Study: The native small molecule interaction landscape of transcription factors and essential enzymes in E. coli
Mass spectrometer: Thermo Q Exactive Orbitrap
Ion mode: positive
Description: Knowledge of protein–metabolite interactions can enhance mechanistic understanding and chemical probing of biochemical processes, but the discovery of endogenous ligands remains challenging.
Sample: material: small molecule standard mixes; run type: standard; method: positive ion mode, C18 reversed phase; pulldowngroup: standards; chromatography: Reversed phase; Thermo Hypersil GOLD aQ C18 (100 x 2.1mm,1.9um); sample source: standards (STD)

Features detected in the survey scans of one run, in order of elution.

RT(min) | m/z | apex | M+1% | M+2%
5.93 | 259.241 | 8.4e4 | - | -
5.93 | 300.290 | 6.4e4 | - | -
5.93 | 463.340 | 6.3e4 | - | -
5.95 | 338.341 | 2.4e5 | 28 | -
5.95 | 335.237 | 1.4e5 | - | -
5.95 | 315.162 | 8.1e4 | - | -
5.95 | 287.237 | 5.3e4 | - | -
5.95 | 245.051 | 4.3e4 | - | -
5.95 | 275.237 | 4.1e4 | - | -
5.97 | 281.051 | 3.4e5 | - | -
5.97 | 313.077 | 2.3e5 | - | -
5.97 | 225.043 | 2.0e5 | - | -
5.97 | 421.329 | 1.7e5 | 28 | -
5.97 | 445.120 | 1.7e5 | 44 | -
5.97 | 409.114 | 1.6e5 | - | -
5.97 | 300.060 | 1.6e5 | - | -
5.97 | 298.081 | 1.5e5 | - | -
5.97 | 301.058 | 1.4e5 | - | -
5.97 | 299.079 | 1.3e5 | - | -
5.97 | 297.046 | 1.2e5 | - | -
5.97 | 421.367 | 9.4e4 | - | -
5.97 | 239.059 | 8.3e4 | - | -
5.97 | 241.038 | 8.2e4 | - | -
5.97 | 238.078 | 6.7e4 | - | -
5.97 | 312.290 | 6.5e4 | - | -
5.97 | 227.022 | 5.9e4 | - | -
5.97 | 429.089 | 5.7e4 | - | -
5.97 | 313.256 | 5.2e4 | - | -
5.98 | 278.245 | 1.0e5 | - | -
5.98 | 491.371 | 9.5e4 | - | -
5.98 | 310.310 | 8.8e4 | - | -
5.98 | 397.312 | 6.7e4 | - | -
5.98 | 489.394 | 4.4e4 | - | -
5.98 | 539.431 | 4.1e4 | - | -
6.00 | 353.341 | 2.5e5 | 18 | -
6.00 | 383.296 | 7.6e4 | - | -
6.02 | 445.368 | 3.7e4 | - | -
6.03 | 415.321 | 7.7e4 | - | -
6.03 | 403.357 | 5.3e4 | - | -
6.03 | 431.352 | 4.2e4 | - | -
6.05 | 405.335 | 1.4e5 | - | -
6.05 | 427.305 | 1.3e5 | - | -
6.05 | 507.367 | 5.8e4 | - | -
6.05 | 591.392 | 5.6e4 | - | -
6.05 | 299.240 | 5.6e4 | - | -
6.05 | 282.221 | 5.5e4 | - | -
6.05 | 521.382 | 5.4e4 | - | -
6.07 | 379.281 | 2.4e5 | - | -
6.07 | 381.206 | 1.7e5 | - | -
6.07 | 297.261 | 1.5e5 | - | -
6.07 | 433.331 | 1.1e5 | - | -
6.07 | 807.222 | 9.7e4 | - | -
6.07 | 397.368 | 7.6e4 | - | -
6.07 | 383.315 | 6.4e4 | - | -
6.07 | 365.341 | 6.1e4 | - | -
6.07 | 812.610 | 4.7e4 | - | -
6.09 | 371.315 | 2.0e5 | - | -
6.09 | 349.346 | 6.3e4 | - | -
6.09 | 336.326 | 5.6e4 | - | -
6.09 | 465.320 | 5.5e4 | - | -
6.09 | 293.284 | 4.5e4 | - | -
6.10 | 441.394 | 3.3e5 | 32 | -
6.10 | 377.341 | 2.4e5 | 25 | -
6.10 | 467.281 | 1.2e5 | - | -
6.10 | 409.368 | 1.1e5 | - | -
6.10 | 271.205 | 9.1e4 | - | -
6.10 | 485.292 | 6.4e4 | - | -
6.10 | 760.578 | 5.3e4 | - | -
6.10 | 417.152 | 5.2e4 | - | -
6.10 | 226.180 | 4.8e4 | - | -
6.12 | 257.247 | 3.4e5 | - | -
6.12 | 348.310 | 3.3e5 | - | -
6.12 | 684.613 | 3.0e5 | 48 | -
6.12 | 457.350 | 2.9e5 | - | -
6.12 | 385.203 | 2.8e5 | - | -
6.12 | 371.297 | 1.9e5 | 24 | -
6.12 | 413.324 | 1.8e5 | - | -
6.12 | 381.372 | 1.7e5 | - | -
6.12 | 430.914 | 1.5e5 | - | -
6.12 | 369.299 | 1.5e5 | - | -
6.12 | 158.964 | 1.2e5 | - | -
6.12 | 423.383 | 1.2e5 | - | -
6.12 | 362.926 | 1.0e5 | - | -
6.12 | 595.345 | 1.0e5 | - | -
6.12 | 221.226 | 8.9e4 | - | -
6.12 | 479.373 | 8.5e4 | - | -
6.12 | 683.616 | 7.3e4 | - | -
6.12 | 545.402 | 7.1e4 | - | -
6.12 | 369.240 | 7.0e4 | - | -
6.12 | 430.389 | 6.9e4 | - | -
6.12 | 414.365 | 6.7e4 | - | -
6.12 | 567.462 | 5.9e4 | - | -
6.12 | 429.319 | 5.7e4 | - | -
6.12 | 336.931 | 5.1e4 | - | -
6.14 | 628.499 | 2.9e5 | 39 | -
6.14 | 421.180 | 2.3e5 | - | -
6.14 | 415.236 | 2.2e5 | - | -
6.14 | 335.237 | 1.9e5 | - | -
6.14 | 672.525 | 1.9e5 | 43 | -
6.14 | 501.376 | 1.4e5 | - | -
6.14 | 167.073 | 1.4e5 | - | -
6.14 | 373.311 | 1.2e5 | - | -
6.14 | 367.226 | 1.1e5 | - | -
6.14 | 378.266 | 1.0e5 | - | -
6.14 | 716.552 | 9.9e4 | - | -
6.14 | 429.213 | 8.3e4 | - | -
6.14 | 159.699 | 8.3e4 | - | -
6.14 | 423.271 | 8.1e4 | - | -
6.14 | 505.387 | 7.6e4 | - | -
6.14 | 423.176 | 6.6e4 | - | -
6.14 | 395.351 | 5.2e4 | - | -
6.14 | 273.221 | 4.4e4 | - | -
6.15 | 408.368 | 2.3e5 | - | -
6.15 | 395.295 | 2.3e5 | 27 | -
6.15 | 304.261 | 1.7e5 | - | -
6.15 | 381.280 | 1.5e5 | - | -
6.15 | 247.242 | 1.1e5 | - | -
6.15 | 194.096 | 9.6e4 | - | -
6.15 | 393.278 | 9.3e4 | - | -
6.15 | 316.193 | 8.9e4 | - | -
6.15 | 423.346 | 7.8e4 | - | -
6.15 | 210.127 | 6.9e4 | - | -
6.15 | 509.420 | 5.7e4 | - | -
6.15 | 421.313 | 5.6e4 | - | -
6.15 | 180.081 | 5.1e4 | - | -
6.15 | 389.305 | 4.9e4 | - | -
6.17 | 265.252 | 2.2e5 | - | -
6.17 | 391.341 | 1.5e5 | - | -
6.17 | 435.383 | 1.2e5 | - | -
6.17 | 435.367 | 1.2e5 | - | -
6.17 | 364.342 | 7.9e4 | - | -
6.17 | 628.194 | 7.9e4 | - | -
6.17 | 458.353 | 7.5e4 | - | -
6.17 | 303.289 | 7.3e4 | - | -
6.17 | 295.263 | 6.9e4 | - | -
6.17 | 459.419 | 5.4e4 | - | -
6.17 | 205.195 | 5.3e4 | - | -
6.17 | 481.388 | 4.9e4 | - | -
6.19 | 403.282 | 2.3e5 | - | -
6.19 | 493.425 | 1.6e5 | - | -
6.19 | 239.154 | 1.0e5 | - | -
6.19 | 261.257 | 6.3e4 | - | -
6.20 | 441.321 | 2.5e5 | 30 | -
6.20 | 353.285 | 1.7e5 | - | -
6.20 | 590.390 | 1.7e5 | - | -
6.20 | 467.409 | 9.7e4 | - | -
6.20 | 431.262 | 6.1e4 | - | -
6.20 | 403.320 | 5.1e4 | - | -
6.20 | 447.419 | 5.0e4 | - | -
6.22 | 507.403 | 1.5e5 | - | -
6.22 | 449.398 | 1.4e5 | - | -
6.22 | 493.387 | 1.1e5 | - | -
6.22 | 533.418 | 1.1e5 | - | -
6.22 | 519.402 | 9.1e4 | - | -
6.22 | 332.331 | 9.0e4 | - | -
6.24 | 270.279 | 1.1e5 | - | -
6.24 | 417.372 | 9.0e4 | - | -
6.24 | 431.388 | 8.8e4 | - | -
6.24 | 511.435 | 7.8e4 | - | -
6.24 | 535.398 | 7.0e4 | - | -
6.24 | 407.278 | 5.0e4 | - | -
6.24 | 351.289 | 4.6e4 | - | -
6.25 | 391.357 | 2.2e5 | 28 | -
6.25 | 223.133 | 5.0e4 | - | -
6.25 | 495.404 | 4.5e4 | - | -
6.27 | 609.361 | 2.4e5 | 32 | -
6.27 | 368.334 | 2.3e5 | - | -
6.27 | 481.297 | 7.1e4 | - | -
6.27 | 417.336 | 6.8e4 | - | -
6.27 | 479.335 | 5.2e4 | - | -
6.27 | 444.405 | 4.7e4 | - | -
6.29 | 329.201 | 2.4e5 | - | -
6.29 | 455.409 | 1.8e5 | 30 | -
6.29 | 405.372 | 1.4e5 | - | -
6.29 | 425.234 | 6.5e4 | - | -
6.29 | 493.350 | 5.4e4 | - | -
6.29 | 161.096 | 4.8e4 | - | -
6.29 | 513.233 | 4.6e4 | - | -
6.29 | 722.648 | 4.2e4 | - | -
6.31 | 393.297 | 3.1e5 | 28 | -
6.31 | 507.441 | 9.7e4 | - | -
6.31 | 525.451 | 5.5e4 | - | -
6.31 | 253.170 | 4.8e4 | - | -
6.31 | 255.159 | 4.5e4 | - | -
6.32 | 455.336 | 1.2e5 | - | -
6.34 | 336.931 | 4.5e4 | - | -
6.34 | 177.127 | 3.6e4 | - | -
6.36 | 481.425 | 1.3e5 | - | -
6.36 | 253.252 | 5.4e4 | - | -
6.37 | 618.421 | 1.8e5 | 34 | -
6.37 | 623.376 | 1.4e5 | - | -
6.37 | 367.282 | 8.7e4 | - | -
6.37 | 568.191 | 7.0e4 | - | -
6.37 | 467.372 | 6.3e4 | - | -
6.39 | 406.329 | 2.1e5 | 44 | -
6.39 | 384.347 | 1.5e5 | - | -
6.39 | 321.315 | 8.6e4 | - | -
6.39 | 483.133 | 7.4e4 | - | -
6.39 | 507.366 | 5.9e4 | - | -
6.39 | 300.061 | 5.9e4 | - | -
6.39 | 298.082 | 5.8e4 | - | -
6.41 | 440.322 | 1.4e5 | - | -
6.41 | 346.331 | 1.1e5 | - | -
6.41 | 445.243 | 6.8e4 | - | -
6.41 | 226.180 | 5.0e4 | - | -
6.42 | 463.376 | 2.0e5 | 35 | -
6.42 | 339.326 | 5.4e4 | - | -
6.44 | 632.437 | 3.1e5 | 33 | -
6.44 | 637.392 | 2.5e5 | 31 | -
6.44 | 469.352 | 1.4e5 | - | -
6.44 | 475.414 | 9.3e4 | - | -
6.44 | 343.268 | 7.2e4 | - | -
6.44 | 581.477 | 4.5e4 | - | -
6.46 | 409.311 | 1.6e5 | - | -
6.46 | 301.211 | 1.5e5 | - | -
6.46 | 363.268 | 1.2e5 | - | -
6.46 | 453.338 | 1.0e5 | - | -
6.46 | 315.163 | 9.3e4 | - | -
6.46 | 465.393 | 9.0e4 | - | -
6.46 | 589.445 | 6.7e4 | - | -
6.46 | 563.467 | 6.3e4 | - | -
6.46 | 341.322 | 4.8e4 | - | -
6.48 | 375.219 | 2.9e5 | - | -
6.48 | 313.205 | 2.5e5 | - | -
6.48 | 567.553 | 2.0e5 | 50 | -
6.48 | 309.151 | 1.7e5 | - | -
6.48 | 347.188 | 1.6e5 | - | -
6.48 | 327.182 | 1.5e5 | - | -
6.48 | 295.194 | 1.4e5 | - | -
6.48 | 309.171 | 1.3e5 | - | -
6.48 | 379.154 | 1.2e5 | - | -
6.48 | 551.433 | 1.1e5 | - | -
6.48 | 445.277 | 1.1e5 | - | -
6.48 | 374.211 | 1.1e5 | - | -
6.48 | 341.197 | 1.0e5 | - | -
6.48 | 389.180 | 8.7e4 | - | -
6.48 | 397.243 | 8.1e4 | - | -
6.49 | 307.281 | 9.1e4 | - | -
6.49 | 592.540 | 7.1e4 | - | -
6.49 | 549.413 | 6.6e4 | - | -
6.49 | 494.318 | 5.7e4 | - | -
6.49 | 239.076 | 5.7e4 | - | -
6.49 | 339.308 | 4.8e4 | - | -
6.51 | 407.313 | 3.0e5 | - | -
6.51 | 380.303 | 1.6e5 | - | -
6.51 | 306.276 | 1.5e5 | - | -
6.51 | 426.306 | 9.9e4 | - | -
6.51 | 419.300 | 7.5e4 | - | -
6.53 | 517.307 | 3.1e5 | 36 | -
6.53 | 395.388 | 2.8e5 | 28 | -
6.53 | 330.336 | 2.0e5 | - | -
6.53 | 651.407 | 1.5e5 | - | -
6.54 | 646.452 | 1.9e5 | 46 | -
6.54 | 447.381 | 1.6e5 | - | -
6.54 | 469.425 | 1.5e5 | - | -
6.54 | 509.328 | 1.4e5 | - | -
6.54 | 472.436 | 1.2e5 | - | -
6.54 | 389.325 | 6.5e4 | - | -
6.54 | 445.404 | 5.7e4 | - | -
6.56 | 419.388 | 3.2e5 | 35 | -
6.56 | 423.419 | 2.0e5 | 32 | -
6.56 | 403.305 | 1.3e5 | - | -
6.56 | 562.164 | 1.2e5 | - | -
6.56 | 475.377 | 7.3e4 | - | -
6.58 | 327.298 | 3.4e5 | - | -
6.58 | 433.403 | 2.6e5 | 34 | -
6.58 | 337.182 | 1.9e5 | - | -
6.58 | 451.414 | 1.2e5 | - | -
6.58 | 430.913 | 1.2e5 | - | -
6.58 | 459.419 | 1.1e5 | - | -
6.58 | 419.351 | 1.1e5 | - | -
6.58 | 577.444 | 8.3e4 | - | -
6.58 | 437.399 | 8.2e4 | - | -
6.58 | 362.926 | 8.1e4 | - | -
6.58 | 293.283 | 7.7e4 | - | -
6.58 | 417.151 | 5.7e4 | - | -
6.58 | 393.317 | 5.6e4 | - | -
6.58 | 281.295 | 5.4e4 | - | -
6.59 | 357.318 | 2.7e5 | 24 | -
6.59 | 363.307 | 2.7e5 | - | -
6.59 | 441.339 | 7.0e4 | - | -
6.61 | 385.312 | 2.6e5 | - | -
6.61 | 660.467 | 2.5e5 | 42 | -
6.61 | 449.211 | 2.3e5 | - | -
6.61 | 249.257 | 2.3e5 | - | -
6.61 | 413.235 | 2.0e5 | - | -
6.61 | 665.423 | 1.8e5 | 42 | -
6.61 | 535.472 | 1.8e5 | 37 | -
6.61 | 711.646 | 1.3e5 | - | -
6.61 | 509.456 | 1.3e5 | - | -
6.61 | 457.243 | 1.2e5 | - | -
6.61 | 406.297 | 1.2e5 | - | -
6.61 | 674.287 | 1.2e5 | - | -
6.61 | 421.310 | 1.2e5 | - | -
6.61 | 561.449 | 1.2e5 | - | -
6.61 | 425.304 | 1.1e5 | - | -
6.61 | 717.599 | 1.0e5 | - | -
6.61 | 669.474 | 9.7e4 | - | -
6.61 | 547.434 | 9.0e4 | - | -
6.61 | 503.445 | 8.8e4 | - | -
6.61 | 439.414 | 8.2e4 | - | -
6.61 | 448.343 | 8.0e4 | - | -
6.61 | 407.388 | 6.2e4 | - | -
6.61 | 239.200 | 6.1e4 | - | -
6.61 | 226.180 | 5.4e4 | - | -
6.61 | 253.252 | 5.2e4 | - | -
6.63 | 443.267 | 2.2e5 | - | -
6.63 | 423.296 | 1.4e5 | - | -
6.63 | 535.434 | 1.2e5 | - | -
6.63 | 521.456 | 1.2e5 | - | -
6.63 | 553.482 | 9.8e4 | - | -
6.63 | 286.310 | 8.4e4 | - | -
6.63 | 451.302 | 8.1e4 | - | -
6.63 | 304.300 | 8.0e4 | - | -
6.63 | 551.468 | 7.0e4 | - | -
6.63 | 454.338 | 6.5e4 | - | -
6.63 | 393.335 | 5.8e4 | - | -
6.63 | 425.344 | 5.5e4 | - | -
6.64 | 549.449 | 1.7e5 | - | -
6.64 | 491.445 | 1.5e5 | - | -
6.64 | 477.429 | 1.4e5 | - | -
6.64 | 463.414 | 1.3e5 | - | -
6.64 | 298.310 | 1.1e5 | - | -
6.64 | 473.435 | 9.4e4 | - | -
6.64 | 443.354 | 8.7e4 | - | -
6.64 | 521.419 | 8.6e4 | - | -
6.64 | 433.315 | 7.3e4 | - | -
6.64 | 547.491 | 4.6e4 | - | -
6.66 | 407.350 | 5.6e4 | - | -
6.68 | 456.346 | 1.5e5 | - | -
6.68 | 418.174 | 1.0e5 | - | -
6.69 | 181.049 | 2.4e5 | - | -
6.69 | 150.026 | 2.2e5 | - | -
6.69 | 423.327 | 2.1e5 | - | -
6.69 | 497.456 | 2.0e5 | 38 | -
6.69 | 465.430 | 1.9e5 | - | -
6.69 | 261.148 | 1.6e5 | - | -
6.69 | 447.419 | 1.5e5 | - | -
6.69 | 422.326 | 1.5e5 | - | -
6.69 | 449.337 | 1.4e5 | - | -
6.69 | 464.372 | 1.2e5 | - | -
6.69 | 461.398 | 1.0e5 | - | -
6.69 | 518.233 | 8.6e4 | - | -
6.69 | 486.451 | 8.6e4 | - | -
6.69 | 567.498 | 7.6e4 | - | -
6.69 | 523.344 | 7.5e4 | - | -
6.69 | 445.243 | 6.3e4 | - | -
6.69 | 619.490 | 5.4e4 | - | -
6.71 | 399.326 | 2.3e5 | - | -
6.71 | 452.329 | 1.1e5 | - | -
6.71 | 465.342 | 1.1e5 | - | -
6.71 | 387.327 | 9.9e4 | - | -
6.71 | 467.354 | 9.0e4 | - | -
6.71 | 428.380 | 8.8e4 | - | -
6.71 | 457.370 | 7.4e4 | - | -
6.71 | 550.452 | 7.1e4 | - | -
6.71 | 207.138 | 6.3e4 | - | -
6.71 | 623.523 | 6.3e4 | - | -
6.72 | 421.328 | 2.9e5 | - | -
6.72 | 309.278 | 5.8e4 | - | -
6.72 | 191.106 | 5.0e4 | - | -
6.74 | 552.196 | 3.2e5 | 46 | 29
6.74 | 393.298 | 2.8e5 | 34 | -
6.74 | 430.913 | 2.1e5 | - | -
6.74 | 259.190 | 1.4e5 | - | -
6.74 | 445.119 | 1.4e5 | - | -
6.74 | 549.487 | 1.1e5 | - | -
6.74 | 261.131 | 8.2e4 | - | -
6.74 | 609.508 | 7.8e4 | - | -
6.74 | 356.069 | 6.7e4 | - | -
6.74 | 424.330 | 6.3e4 | - | -
6.76 | 417.321 | 2.0e5 | - | -
6.76 | 549.237 | 1.9e5 | - | -
6.76 | 575.465 | 1.4e5 | - | -
6.76 | 339.325 | 7.9e4 | - | -
6.76 | 373.097 | 7.0e4 | - | -
6.76 | 225.185 | 5.5e4 | - | -
6.77 | 259.245 | 6.0e4 | - | -
6.77 | 405.335 | 5.8e4 | - | -
6.77 | 393.335 | 5.3e4 | - | -
6.79 | 483.368 | 2.3e5 | - | -
6.79 | 431.337 | 1.2e5 | - | -
6.79 | 653.462 | 1.1e5 | - | -
6.79 | 497.383 | 7.4e4 | - | -
6.79 | 631.491 | 7.0e4 | - | -
6.79 | 436.233 | 5.4e4 | - | -
6.81 | 415.232 | 1.7e5 | - | -
6.81 | 403.240 | 1.6e5 | - | -
6.81 | 523.472 | 1.4e5 | 38 | -
6.81 | 671.472 | 1.4e5 | - | -
6.81 | 481.284 | 1.1e5 | - | -
6.81 | 476.329 | 1.1e5 | - | -
6.81 | 397.222 | 1.0e5 | - | -
6.81 | 389.325 | 6.1e4 | - | -
6.81 | 576.468 | 4.6e4 | - | -
6.82 | 418.325 | 5.2e4 | - | -
6.82 | 253.180 | 5.2e4 | - | -
6.84 | 505.423 | 1.9e5 | 39 | -
6.86 | 304.300 | 6.0e4 | - | -
6.86 | 356.351 | 6.0e4 | - | -
